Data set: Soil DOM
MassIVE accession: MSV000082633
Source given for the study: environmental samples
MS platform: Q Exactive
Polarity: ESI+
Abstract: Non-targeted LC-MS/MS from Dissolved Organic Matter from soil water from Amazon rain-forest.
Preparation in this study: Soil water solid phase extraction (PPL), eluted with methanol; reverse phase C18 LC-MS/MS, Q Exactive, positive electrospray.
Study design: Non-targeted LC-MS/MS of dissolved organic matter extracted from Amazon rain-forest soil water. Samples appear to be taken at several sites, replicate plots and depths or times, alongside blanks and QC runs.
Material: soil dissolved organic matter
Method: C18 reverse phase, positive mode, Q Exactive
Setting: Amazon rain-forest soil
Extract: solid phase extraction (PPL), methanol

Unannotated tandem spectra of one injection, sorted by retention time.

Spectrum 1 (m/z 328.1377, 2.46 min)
(121.028 157), (121.064 175), (137.023 191), (145.064 175), (149.059 277), (155.033 152), (161.059 268), (163.075 310), (175.075 148), (177.090 133), (189.054 266), (191.069 393), (207.064 593), (219.101 172), (247.095 170), (265.105 268), (284.092 139), (293.101 365), (310.130 212), (311.076 134), (311.112 440), (328.142 999)

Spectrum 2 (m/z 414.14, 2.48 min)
(229.085 136), (245.080 137), (259.097 141), (269.116 134), (287.090 142), (297.110 216), (305.067 130), (305.100 180), (315.084 241), (315.121 329), (333.096 440), (333.133 246), (343.117 207), (351.107 276), (351.145 142), (361.089 511), (361.128 554), (379.062 235), (379.099 999), (379.146 444), (397.109 573), (397.154 183)

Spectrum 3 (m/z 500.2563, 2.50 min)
(95.048 11), (126.937 12), (127.039 12), (161.068 11), (165.054 14), (171.062 12), (180.062 40), (189.054 13), (196.094 23), (213.121 19), (239.136 17), (299.054 15), (308.157 449), (326.168 59), (334.172 117), (352.183 498), (370.193 293), (405.124 14), (419.096 19), (447.131 18), (465.140 20), (500.256 999)

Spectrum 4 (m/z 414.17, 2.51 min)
(201.090 231), (215.106 182), (217.085 186), (231.101 204), (245.080 217), (259.096 227), (271.095 206), (273.075 189), (287.090 322), (291.084 203), (305.101 312), (315.085 281), (315.121 258), (333.095 467), (333.132 279), (343.116 215), (351.106 452), (361.090 532), (361.127 459), (379.100 999), (379.139 357), (397.111 543)

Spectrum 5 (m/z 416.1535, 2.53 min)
(189.090 221), (229.085 215), (275.090 225), (289.106 245), (299.089 214), (307.116 216), (317.101 285), (321.096 232), (335.074 282), (335.111 526), (335.147 202), (345.133 283), (353.083 339), (353.124 354), (363.069 206), (363.107 702), (363.144 309), (367.065 226), (381.072 553), (381.118 999), (399.084 359), (399.129 285)

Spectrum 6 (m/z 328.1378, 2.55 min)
(121.028 197), (121.064 276), (137.023 436), (137.059 204), (145.064 186), (149.059 504), (155.033 307), (161.059 409), (163.075 451), (175.075 227), (179.070 163), (189.054 414), (191.069 719), (207.065 864), (209.081 173), (247.095 247), (265.105 362), (293.101 547), (310.133 305), (310.165 224), (311.112 653), (328.142 999)

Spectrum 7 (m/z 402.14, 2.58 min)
(179.070 160), (203.069 164), (231.100 155), (233.079 151), (243.101 220), (257.079 153), (259.095 159), (261.075 233), (275.091 168), (279.085 150), (293.101 210), (303.084 269), (303.121 204), (307.080 258), (321.096 394), (321.132 223), (339.107 404), (349.090 412), (349.128 330), (367.101 999), (367.144 375), (385.112 339)

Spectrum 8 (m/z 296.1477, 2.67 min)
(149.026 53), (152.070 16), (166.086 26), (167.094 32), (182.081 508), (188.143 70), (194.080 71), (196.096 14), (208.133 50), (218.118 14), (232.132 578), (236.091 35), (236.127 46), (250.108 13), (250.141 57), (251.138 13), (260.126 84), (264.087 42), (278.103 44), (278.139 77), (278.172 18), (296.148 999)

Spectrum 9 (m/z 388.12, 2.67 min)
(191.070 308), (219.101 296), (229.086 290), (243.101 281), (247.095 276), (261.112 287), (275.091 396), (279.085 291), (289.105 459), (293.101 303), (307.080 459), (307.116 527), (317.101 381), (325.091 340), (325.127 300), (335.074 407), (335.111 924), (339.071 294), (353.084 999), (353.123 950), (371.092 581), (371.136 385)

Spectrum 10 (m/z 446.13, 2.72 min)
(217.085 333), (231.101 326), (233.080 329), (261.073 321), (301.105 308), (305.064 303), (305.099 293), (319.117 329), (333.095 351), (347.111 414), (351.069 409), (365.083 696), (365.123 464), (375.105 325), (379.064 382), (383.132 383), (393.077 415), (393.121 562), (411.080 999), (411.136 729), (414.135 705), (429.101 415)

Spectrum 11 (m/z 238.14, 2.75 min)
(165.054 999), (178.049 13), (192.101 27), (194.116 33), (220.060 26), (220.095 29), (220.133 18), (238.143 655)

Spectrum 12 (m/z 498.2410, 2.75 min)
(135.052 13), (144.101 17), (161.068 11), (179.078 12), (180.062 27), (194.078 344), (205.095 15), (235.109 9), (237.121 10), (276.131 31), (306.140 119), (314.147 43), (324.152 50), (332.158 15), (350.167 516), (357.097 13), (368.132 9), (368.178 251), (368.222 12), (417.117 15), (481.145 13), (498.241 999)

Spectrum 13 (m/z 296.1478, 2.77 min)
(166.086 27), (167.094 41), (170.080 26), (182.081 823), (194.080 88), (196.096 17), (208.132 76), (217.109 19), (218.117 23), (232.132 61), (236.126 61), (242.116 9), (250.141 33), (260.127 139), (278.105 19), (278.138 76), (278.174 18), (296.148 999)

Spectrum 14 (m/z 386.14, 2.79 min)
(185.096 190), (217.086 235), (231.100 281), (243.101 177), (245.116 185), (259.096 272), (261.111 200), (263.091 212), (277.106 206), (287.090 288), (287.126 252), (291.085 206), (305.101 447), (305.137 295), (315.122 246), (323.112 401), (333.095 454), (333.133 419), (351.106 999), (351.144 437), (369.117 560), (386.145 262)

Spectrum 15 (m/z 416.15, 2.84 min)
(130.159 341), (233.080 207), (245.080 211), (271.095 216), (275.091 224), (289.105 311), (303.085 211), (307.116 193), (317.100 263), (321.096 224), (335.074 211), (335.111 448), (345.094 271), (345.133 191), (353.086 280), (353.122 397), (363.106 584), (363.148 292), (381.071 303), (381.117 999), (399.089 235), (399.135 418)

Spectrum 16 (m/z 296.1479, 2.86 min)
(85.028 20), (101.059 12), (166.086 26), (167.094 30), (170.081 13), (182.080 911), (194.081 74), (196.096 11), (208.132 66), (215.106 11), (217.108 24), (218.117 25), (232.132 46), (236.127 73), (242.117 12), (250.143 44), (260.126 116), (264.086 14), (278.106 24), (278.138 90), (278.171 12), (296.148 999)

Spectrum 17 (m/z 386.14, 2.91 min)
(130.158 605), (201.090 223), (231.101 231), (243.101 198), (245.080 237), (259.095 220), (263.090 251), (277.105 206), (287.090 292), (287.126 260), (291.085 246), (305.100 478), (305.137 192), (315.085 203), (315.121 257), (323.112 401), (333.095 496), (333.132 433), (351.070 228), (351.106 999), (351.143 373), (369.118 592)

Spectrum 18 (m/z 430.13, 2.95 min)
(130.159 999), (217.086 189), (229.085 189), (243.101 171), (247.095 163), (271.095 184), (289.105 219), (303.122 178), (317.101 187), (321.096 196), (331.079 222), (331.116 362), (349.091 368), (349.128 375), (359.114 277), (367.099 277), (367.139 182), (377.084 233), (377.125 431), (395.087 575), (395.141 552), (413.098 260)

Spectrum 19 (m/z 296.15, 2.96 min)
(85.028 23), (166.086 19), (167.093 32), (170.080 32), (182.081 999), (194.080 63), (208.132 65), (209.092 15), (217.109 20), (218.117 26), (232.132 36), (233.116 16), (236.092 16), (236.127 82), (242.117 15), (250.140 31), (260.127 103), (278.103 23), (278.138 73), (278.174 31), (279.121 17), (296.148 982)

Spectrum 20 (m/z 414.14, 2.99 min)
(130.159 821), (201.090 216), (227.106 232), (245.080 224), (245.117 220), (273.075 225), (273.111 341), (287.090 334), (287.126 217), (301.105 253), (315.121 450), (333.095 359), (333.132 354), (337.092 216), (343.118 255), (351.107 444), (361.089 387), (361.130 610), (379.101 999), (379.138 746), (397.107 776), (397.151 264)

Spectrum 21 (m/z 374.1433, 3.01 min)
(163.075 190), (189.090 166), (191.070 179), (205.085 201), (219.064 208), (233.080 231), (247.095 226), (251.091 190), (265.107 253), (275.090 261), (275.126 207), (279.086 349), (293.101 507), (293.137 230), (307.080 202), (311.111 449), (321.095 534), (321.132 375), (339.070 209), (339.107 999), (339.144 312), (357.117 552)

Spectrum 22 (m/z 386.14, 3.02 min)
(173.096 216), (201.091 157), (217.086 224), (231.102 236), (243.101 177), (245.080 164), (259.096 196), (263.091 163), (277.107 168), (287.091 192), (287.126 288), (305.101 389), (305.138 251), (315.122 170), (323.112 468), (333.095 431), (333.133 428), (351.070 163), (351.107 999), (351.144 391), (369.117 602), (369.156 159)

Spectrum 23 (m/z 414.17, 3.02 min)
(201.090 245), (227.106 312), (243.101 235), (255.100 233), (287.091 269), (287.124 287), (291.086 236), (297.111 224), (305.101 338), (315.084 302), (315.120 348), (333.099 434), (333.130 469), (343.117 308), (351.106 520), (351.143 258), (361.089 507), (361.128 660), (379.101 999), (379.139 684), (397.107 694), (397.149 330)

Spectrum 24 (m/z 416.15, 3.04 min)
(229.086 247), (231.101 216), (233.080 258), (245.116 212), (289.106 380), (317.101 379), (317.138 297), (321.096 355), (335.075 276), (335.111 635), (345.095 261), (345.133 318), (349.093 215), (353.085 230), (353.122 316), (363.106 724), (363.144 332), (367.102 292), (381.078 380), (381.117 999), (381.155 230), (399.130 524)

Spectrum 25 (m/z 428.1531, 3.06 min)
(213.090 266), (215.106 223), (217.085 240), (241.086 237), (257.116 227), (259.096 277), (273.111 220), (287.091 314), (301.106 354), (305.100 307), (315.085 217), (319.116 228), (329.100 279), (347.112 663), (357.095 335), (365.123 393), (375.102 485), (375.148 417), (393.078 242), (393.117 999), (393.156 298), (411.131 538)

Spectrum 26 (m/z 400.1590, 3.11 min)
(231.101 206), (245.116 211), (257.116 194), (259.094 262), (273.112 324), (277.106 209), (291.121 197), (301.105 271), (301.140 198), (305.101 226), (319.116 510), (329.100 238), (329.137 203), (337.090 305), (337.128 395), (347.111 582), (347.149 317), (365.085 378), (365.122 999), (365.160 238), (383.095 335), (383.137 568)

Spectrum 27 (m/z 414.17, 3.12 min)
(173.096 250), (227.106 303), (241.085 253), (245.080 256), (259.095 264), (273.111 335), (301.107 320), (315.084 339), (315.121 472), (319.080 269), (319.117 286), (333.101 506), (333.128 553), (343.116 364), (351.106 545), (361.089 473), (361.129 782), (379.101 999), (379.138 875), (397.108 795), (397.151 320), (414.168 652)

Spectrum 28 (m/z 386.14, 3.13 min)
(201.090 196), (217.085 253), (245.080 268), (245.116 205), (259.096 279), (263.090 230), (277.105 237), (287.090 229), (287.126 330), (291.084 293), (305.100 524), (305.136 238), (315.084 213), (315.121 225), (323.111 523), (333.095 517), (333.132 517), (351.069 194), (351.106 999), (351.143 613), (369.117 602), (369.161 247)

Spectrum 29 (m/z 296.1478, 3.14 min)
(97.065 18), (152.070 8), (167.093 24), (182.081 301), (194.080 50), (205.158 23), (206.117 15), (208.133 32), (218.117 15), (224.127 27), (232.133 16), (236.091 15), (236.126 37), (250.143 23), (260.127 48), (261.112 19), (264.087 16), (278.103 28), (278.138 82), (278.174 19), (279.121 19), (296.148 999)

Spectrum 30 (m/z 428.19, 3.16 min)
(227.106 265), (243.101 227), (259.095 272), (285.110 243), (287.090 316), (301.105 294), (319.116 293), (329.100 324), (329.138 297), (333.097 290), (347.111 530), (347.147 246), (365.084 246), (365.123 417), (375.104 472), (375.146 488), (393.077 264), (393.115 999), (393.155 443), (411.086 229), (411.130 713), (428.185 426)

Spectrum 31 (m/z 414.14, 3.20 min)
(201.090 210), (245.080 215), (273.111 277), (287.091 238), (287.126 289), (291.085 263), (301.105 258), (305.101 281), (315.121 400), (319.080 240), (319.117 287), (333.095 440), (333.132 479), (343.116 302), (351.107 470), (351.143 247), (361.089 338), (361.128 601), (379.100 999), (379.138 856), (397.106 585), (397.150 336)

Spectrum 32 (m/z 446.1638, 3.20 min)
(201.090 60), (217.085 74), (219.064 63), (259.095 75), (261.074 73), (277.069 62), (337.126 71), (347.111 75), (351.066 94), (365.122 156), (375.106 79), (379.064 65), (383.094 78), (383.135 62), (393.077 66), (393.117 147), (397.075 63), (411.088 121), (411.134 169), (414.136 88), (428.151 75), (446.162 999)

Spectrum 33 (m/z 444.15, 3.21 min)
(233.080 286), (243.101 277), (271.095 263), (285.110 238), (289.069 250), (289.106 314), (303.085 248), (317.101 301), (331.080 245), (335.111 277), (345.132 363), (349.092 388), (363.105 538), (363.144 282), (373.127 259), (381.116 498), (391.093 530), (391.145 511), (395.097 242), (409.108 999), (409.151 282), (427.123 326)

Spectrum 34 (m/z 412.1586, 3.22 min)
(227.106 195), (229.086 171), (243.101 225), (269.116 190), (271.095 313), (273.111 164), (285.111 257), (289.106 222), (313.105 277), (317.101 176), (331.116 487), (331.154 187), (349.128 288), (359.112 574), (359.148 221), (377.083 201), (377.121 999), (377.160 261), (394.154 177), (395.094 235), (395.136 649), (412.159 375)

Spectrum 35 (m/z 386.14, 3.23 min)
(189.090 199), (217.086 227), (227.106 172), (231.100 188), (245.080 186), (245.116 202), (247.096 176), (263.090 244), (273.076 211), (277.106 303), (287.090 238), (287.126 290), (291.085 234), (305.100 450), (305.137 255), (315.121 230), (323.111 449), (333.095 407), (333.132 520), (351.106 999), (351.143 587), (369.116 673)

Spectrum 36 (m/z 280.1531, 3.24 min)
(110.059 28), (137.059 8), (138.090 8), (147.091 54), (148.095 94), (152.070 7), (166.086 226), (167.093 8), (182.080 34), (184.096 20), (194.117 9), (204.102 8), (205.108 16), (220.097 8), (220.132 58), (221.116 9), (234.149 29), (244.132 7), (248.090 16), (262.109 33), (262.142 502), (280.153 999)

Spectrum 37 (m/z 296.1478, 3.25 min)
(97.065 19), (166.086 15), (167.093 19), (170.080 8), (182.081 363), (194.080 41), (206.117 25), (208.132 29), (218.117 15), (224.128 31), (232.133 8), (236.126 31), (238.142 17), (250.143 13), (260.127 78), (261.112 13), (264.085 15), (278.103 25), (278.138 78), (278.174 22), (279.122 15), (296.148 999)

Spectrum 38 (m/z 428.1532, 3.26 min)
(189.091 214), (229.084 222), (243.101 253), (255.101 218), (259.096 321), (287.091 316), (301.105 263), (305.101 265), (315.085 267), (319.116 215), (329.100 347), (329.137 281), (333.095 279), (347.111 502), (347.148 320), (357.132 257), (365.123 527), (375.104 622), (375.144 383), (393.115 999), (393.155 403), (411.128 491)

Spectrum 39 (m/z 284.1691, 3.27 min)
(87.044 24), (89.059 161), (101.059 16), (103.039 21), (103.075 12), (117.054 999), (121.085 18), (131.070 19), (133.085 153), (161.080 53), (179.092 15), (207.122 23), (221.117 10), (223.117 10), (234.075 12), (235.117 13), (249.111 18), (266.174 12), (267.143 204)

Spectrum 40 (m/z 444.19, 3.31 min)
(215.070 238), (261.074 236), (285.111 299), (299.126 224), (303.085 379), (317.101 257), (321.096 242), (327.121 240), (331.080 280), (331.117 284), (335.111 262), (345.097 324), (345.132 348), (349.091 248), (363.104 548), (363.140 369), (381.116 484), (391.093 483), (391.143 609), (409.107 999), (409.151 422), (427.123 275)

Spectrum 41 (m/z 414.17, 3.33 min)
(146.081 320), (217.086 235), (227.107 313), (245.080 235), (255.101 377), (273.111 335), (297.111 240), (301.105 307), (315.121 450), (319.079 230), (319.116 270), (333.095 492), (333.132 578), (343.116 282), (351.105 407), (351.145 291), (361.090 353), (361.127 663), (379.100 725), (379.138 999), (397.104 511), (397.148 450)

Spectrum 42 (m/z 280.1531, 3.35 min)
(91.054 47), (110.060 31), (136.111 10), (138.091 20), (145.085 16), (166.086 275), (167.093 11), (182.080 41), (184.096 24), (190.085 12), (194.117 14), (204.101 18), (205.109 16), (220.132 61), (229.109 12), (234.148 32), (244.132 15), (248.091 9), (262.143 553), (280.153 999)

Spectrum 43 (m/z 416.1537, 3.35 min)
(189.090 197), (201.090 209), (229.085 196), (233.081 210), (247.095 241), (275.091 238), (289.106 274), (303.084 227), (307.116 255), (317.100 309), (317.137 248), (321.096 232), (335.111 502), (335.148 280), (345.132 233), (353.122 287), (363.104 539), (363.147 341), (381.078 199), (381.116 999), (381.155 255), (399.130 393)

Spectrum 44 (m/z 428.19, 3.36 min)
(163.075 201), (191.069 204), (241.121 228), (243.101 252), (259.095 307), (287.091 222), (287.127 231), (301.106 252), (315.085 217), (319.116 232), (329.100 313), (329.137 322), (333.095 317), (347.111 604), (347.149 218), (365.121 414), (375.102 560), (375.149 380), (393.113 999), (393.155 542), (411.126 480), (428.191 242)

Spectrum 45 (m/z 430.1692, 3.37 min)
(243.101 174), (271.096 183), (285.111 194), (289.105 236), (303.121 174), (317.101 245), (331.115 339), (335.075 180), (335.112 178), (349.090 248), (349.128 414), (356.112 999), (359.111 296), (367.098 315), (367.139 189), (377.084 179), (377.123 482), (395.087 500), (395.137 558), (398.125 172), (413.096 223), (413.145 190)

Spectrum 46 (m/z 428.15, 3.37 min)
(201.090 234), (215.106 242), (231.101 220), (243.101 275), (257.116 232), (259.096 263), (285.111 245), (287.090 249), (301.106 237), (319.116 231), (329.099 328), (329.138 254), (333.096 266), (347.111 630), (347.149 353), (365.121 466), (375.103 503), (375.146 326), (393.113 999), (393.154 675), (411.127 635), (428.144 415)

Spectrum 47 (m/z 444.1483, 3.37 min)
(215.069 294), (257.115 308), (303.121 322), (317.100 319), (331.080 333), (331.115 403), (335.112 347), (345.095 294), (345.132 417), (349.090 397), (363.104 643), (363.146 416), (373.090 303), (373.129 410), (377.084 296), (381.115 523), (391.093 506), (391.143 717), (409.104 999), (409.150 741), (427.122 362), (444.154 420)

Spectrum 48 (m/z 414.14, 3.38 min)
(245.117 304), (259.097 288), (269.116 233), (273.111 381), (287.126 324), (289.105 287), (297.110 272), (301.105 275), (305.100 293), (315.121 455), (319.117 366), (333.095 416), (333.132 591), (343.117 243), (351.106 442), (351.141 315), (361.089 295), (361.127 800), (379.100 784), (379.138 999), (397.105 484), (397.157 416)

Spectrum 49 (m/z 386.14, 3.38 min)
(217.086 239), (231.101 242), (245.080 273), (245.116 270), (259.095 340), (261.111 246), (263.090 261), (277.106 302), (287.090 277), (287.126 323), (291.086 245), (305.100 487), (305.137 480), (323.111 603), (323.148 309), (333.095 559), (333.132 576), (351.069 272), (351.106 999), (351.143 726), (369.117 714), (369.161 329)

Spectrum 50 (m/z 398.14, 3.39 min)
(177.090 209), (239.106 221), (243.100 319), (257.115 232), (271.095 245), (275.090 248), (285.111 281), (289.106 310), (299.090 207), (299.126 326), (303.086 222), (317.100 558), (317.137 499), (327.121 257), (335.112 505), (335.148 261), (345.095 403), (345.133 644), (363.105 996), (363.143 999), (381.112 694), (381.161 527)

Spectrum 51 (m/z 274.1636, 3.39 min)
(83.049 24), (97.064 107), (101.059 14), (123.080 14), (133.101 11), (137.095 25), (139.075 185), (141.090 47), (161.096 417), (165.090 11), (175.111 86), (179.106 999), (183.101 27), (197.116 32), (211.096 11), (221.117 136), (239.092 24), (239.127 335), (257.101 23), (257.137 249)

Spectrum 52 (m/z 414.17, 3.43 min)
(227.106 295), (243.101 268), (255.101 280), (259.095 311), (287.090 295), (287.126 361), (301.105 290), (315.121 379), (319.079 255), (319.116 376), (333.095 370), (333.132 636), (343.116 302), (351.105 487), (351.144 311), (361.089 394), (361.127 788), (379.100 789), (379.138 999), (397.106 549), (397.158 370), (414.174 374)

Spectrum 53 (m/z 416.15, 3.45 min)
(189.090 211), (243.101 217), (257.081 212), (275.090 328), (289.105 303), (293.101 223), (303.085 228), (307.116 322), (317.100 336), (317.137 285), (321.095 295), (335.111 475), (335.147 338), (345.132 292), (349.090 267), (353.121 448), (363.106 643), (363.143 444), (381.077 265), (381.117 999), (381.154 459), (399.126 520)

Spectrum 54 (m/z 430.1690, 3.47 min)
(201.091 305), (233.080 256), (247.095 286), (261.111 278), (275.090 305), (285.110 359), (289.106 357), (303.121 325), (317.100 291), (321.095 278), (331.115 506), (335.111 302), (349.127 533), (359.110 321), (367.100 291), (367.139 375), (377.084 266), (377.121 769), (377.164 378), (395.084 516), (395.135 999), (413.148 460)

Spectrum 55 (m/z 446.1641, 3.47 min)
(151.075 112), (189.090 115), (191.069 130), (233.080 111), (245.080 102), (261.112 105), (273.075 126), (287.090 160), (305.100 160), (315.084 100), (333.095 131), (347.111 134), (351.107 125), (365.083 130), (365.122 208), (375.103 152), (375.143 103), (383.132 119), (393.115 333), (411.087 150), (411.129 286), (446.162 999)

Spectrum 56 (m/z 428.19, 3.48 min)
(201.090 232), (231.101 224), (243.101 246), (259.095 279), (287.090 217), (287.126 227), (301.106 241), (315.084 231), (315.120 237), (319.116 266), (329.100 242), (329.137 276), (347.111 568), (347.148 289), (357.132 328), (365.122 440), (375.103 463), (375.146 517), (393.113 999), (393.163 649), (411.125 586), (428.196 417)

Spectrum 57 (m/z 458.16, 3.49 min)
(181.097 313), (213.091 272), (226.154 266), (227.106 277), (243.101 268), (271.096 273), (275.090 246), (289.105 331), (299.089 282), (317.100 386), (331.116 236), (345.095 341), (349.126 270), (359.111 285), (363.107 323), (377.121 677), (395.133 491), (405.112 846), (405.157 251), (409.113 273), (423.126 999), (441.143 446)

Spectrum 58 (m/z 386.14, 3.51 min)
(175.075 212), (189.090 220), (217.085 211), (259.132 218), (263.090 278), (273.110 229), (277.106 259), (287.090 278), (287.126 380), (291.085 309), (305.100 513), (305.136 403), (315.121 252), (323.111 625), (323.148 220), (333.095 437), (333.132 637), (337.091 210), (351.106 999), (351.143 719), (369.117 654), (369.154 273)

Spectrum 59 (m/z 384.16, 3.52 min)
(197.095 181), (215.106 205), (243.101 246), (257.116 200), (261.111 212), (275.126 234), (285.110 270), (289.106 271), (303.084 182), (303.121 594), (321.095 240), (321.132 419), (331.079 197), (331.116 486), (331.154 221), (349.090 344), (349.127 999), (349.164 303), (366.121 182), (367.095 450), (367.141 691), (384.165 295)

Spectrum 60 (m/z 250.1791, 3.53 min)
(91.054 600), (158.117 282), (222.075 14), (232.168 11), (250.179 999)

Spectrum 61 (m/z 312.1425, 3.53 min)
(119.085 54), (147.080 67), (173.096 50), (175.074 66), (182.080 103), (185.095 34), (189.090 58), (203.106 55), (231.101 125), (233.116 63), (234.113 61), (249.111 141), (259.096 88), (262.107 62), (277.105 297), (280.118 75), (294.099 50), (294.133 146), (294.169 78), (295.082 48), (295.116 542), (312.143 999)

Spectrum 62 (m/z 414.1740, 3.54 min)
(227.106 214), (231.101 218), (245.081 214), (273.111 291), (287.090 220), (287.127 256), (291.085 221), (301.105 216), (305.100 249), (315.121 376), (319.116 273), (333.095 334), (333.132 507), (343.116 338), (351.105 312), (351.139 282), (361.090 274), (361.127 696), (379.100 696), (379.137 999), (397.104 524), (397.157 408)

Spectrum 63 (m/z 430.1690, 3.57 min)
(189.091 235), (243.101 314), (261.111 233), (285.111 251), (289.106 364), (299.089 228), (303.084 275), (317.100 364), (331.116 404), (335.077 278), (335.111 317), (349.089 257), (349.127 658), (363.107 230), (367.099 252), (367.138 401), (377.122 662), (377.166 277), (395.093 423), (395.135 999), (413.148 261), (430.173 236)
